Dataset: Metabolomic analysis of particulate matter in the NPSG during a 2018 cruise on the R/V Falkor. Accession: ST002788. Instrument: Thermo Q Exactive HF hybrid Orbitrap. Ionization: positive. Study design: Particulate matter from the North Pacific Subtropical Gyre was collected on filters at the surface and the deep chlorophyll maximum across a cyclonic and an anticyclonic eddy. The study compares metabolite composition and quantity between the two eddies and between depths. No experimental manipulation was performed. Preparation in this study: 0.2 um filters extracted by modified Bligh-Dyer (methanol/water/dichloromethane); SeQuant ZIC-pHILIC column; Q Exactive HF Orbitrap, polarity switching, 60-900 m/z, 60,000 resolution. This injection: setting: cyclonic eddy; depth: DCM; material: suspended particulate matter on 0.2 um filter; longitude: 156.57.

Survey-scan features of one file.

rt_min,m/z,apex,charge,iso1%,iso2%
10.53,141.014,4.5e4,-,-,-
10.53,83.050,4.2e4,-,-,-
10.53,167.143,4.1e4,-,-,-
10.53,160.012,4.0e4,-,-,-
10.54,225.148,5.7e4,-,-,-
10.54,139.087,4.6e4,-,-,-
10.54,223.097,4.0e4,-,-,-
10.56,207.138,4.6e4,-,-,-
10.59,237.987,2.2e5,-,-,-
10.59,294.191,6.0e4,-,-,-
10.59,191.107,4.7e4,-,-,-
10.60,290.160,2.1e5,-,-,-
10.60,255.159,1.0e5,-,-,-
10.60,175.071,9.3e4,-,-,-
10.60,366.212,7.3e4,-,-,-
10.60,95.050,7.0e4,-,-,-
10.60,241.107,6.7e4,-,-,-
10.60,408.259,5.6e4,-,-,-
10.60,313.143,5.1e4,-,-,-
10.60,172.133,4.9e4,-,-,-
10.60,237.112,4.2e4,-,-,-
10.60,154.005,4.0e4,-,-,-
10.62,156.102,8.3e4,-,-,-
10.62,290.196,7.8e4,-,-,-
10.62,394.244,5.9e4,-,-,-
10.62,153.127,4.9e4,-,-,-
10.62,273.170,4.8e4,-,-,-
10.62,297.170,3.8e4,-,-,-
10.63,348.070,8.5e4,-,-,-
10.63,416.051,7.8e4,-,-,-
10.63,354.939,4.5e4,-,-,-
10.63,184.057,4.3e4,-,-,-
10.63,346.186,4.2e4,-,-,-
10.65,167.107,1.7e5,-,-,-
10.65,95.049,7.0e4,-,-,-
10.65,192.138,5.0e4,-,-,-
10.65,143.070,4.6e4,-,-,-
10.65,325.201,4.6e4,-,-,-
10.66,199.006,1.9e5,-,-,-
10.66,276.181,1.0e5,-,-,-
10.66,338.217,5.4e4,-,-,-
10.66,422.238,4.2e4,-,-,-
10.68,153.091,2.6e5,-,-,-
10.68,336.202,2.5e5,-,-,-
10.68,378.212,1.3e5,-,-,-
10.68,392.228,1.2e5,-,-,-
10.68,364.233,1.1e5,-,-,-
10.68,154.086,1.1e5,-,-,-
10.68,159.076,9.0e4,-,-,-
10.68,212.986,8.0e4,-,-,-
10.68,157.170,5.0e4,-,-,-
10.68,286.165,4.7e4,-,-,-
10.68,142.123,4.5e4,-,-,-
10.68,275.149,4.3e4,-,-,-
10.68,304.212,4.2e4,-,-,-
10.68,244.191,4.1e4,-,-,-
10.68,378.249,4.1e4,-,-,-
10.69,94.546,3.3e5,-,-,-
10.69,176.103,1.1e5,-,-,-
10.69,376.233,1.0e5,-,-,-
10.69,302.160,7.3e4,-,-,-
10.69,354.059,6.3e4,-,-,-
10.69,183.078,4.2e4,-,-,-
10.69,410.238,3.9e4,-,-,-
10.71,106.065,4.2e4,-,-,-
10.71,308.990,3.8e4,-,-,-
10.72,95.049,7.4e4,-,-,-
10.72,84.081,4.4e4,-,-,-
10.75,60.058,8.3e4,-,-,-
10.77,128.954,2.5e5,-,-,-
10.77,292.063,5.5e4,-,-,-
10.77,464.993,4.2e4,-,-,-
10.77,299.185,4.0e4,-,-,-
10.78,252.083,1.7e5,-,-,-
10.78,292.175,1.5e5,-,-,-
10.78,211.056,1.5e5,-,-,-
10.78,102.055,1.5e5,-,-,-
10.78,233.038,6.3e4,-,-,-
10.78,179.997,4.8e4,-,-,-
10.78,158.165,4.8e4,-,-,-
10.78,113.096,4.3e4,-,-,-
10.78,272.185,4.3e4,-,-,-
10.78,278.211,4.1e4,-,-,-
10.78,149.060,3.9e4,-,-,-
10.78,218.102,3.8e4,-,-,-
10.80,227.034,6.5e4,-,-,-
10.80,185.154,4.8e4,-,-,-
10.80,332.170,4.3e4,-,-,-
10.80,192.138,3.9e4,-,-,-
10.81,297.170,5.6e4,-,-,-
10.81,183.036,5.0e4,-,-,-
10.81,206.077,4.9e4,-,-,-
10.81,259.118,4.0e4,-,-,-
10.83,95.049,6.2e4,-,-,-
10.84,62.982,2.7e5,-,-,-
10.84,120.973,2.1e5,-,-,-
10.84,73.077,5.2e4,-,-,-
10.86,131.070,7.3e4,-,-,-
10.86,352.197,6.6e4,-,-,-
10.86,267.976,5.2e4,-,-,-
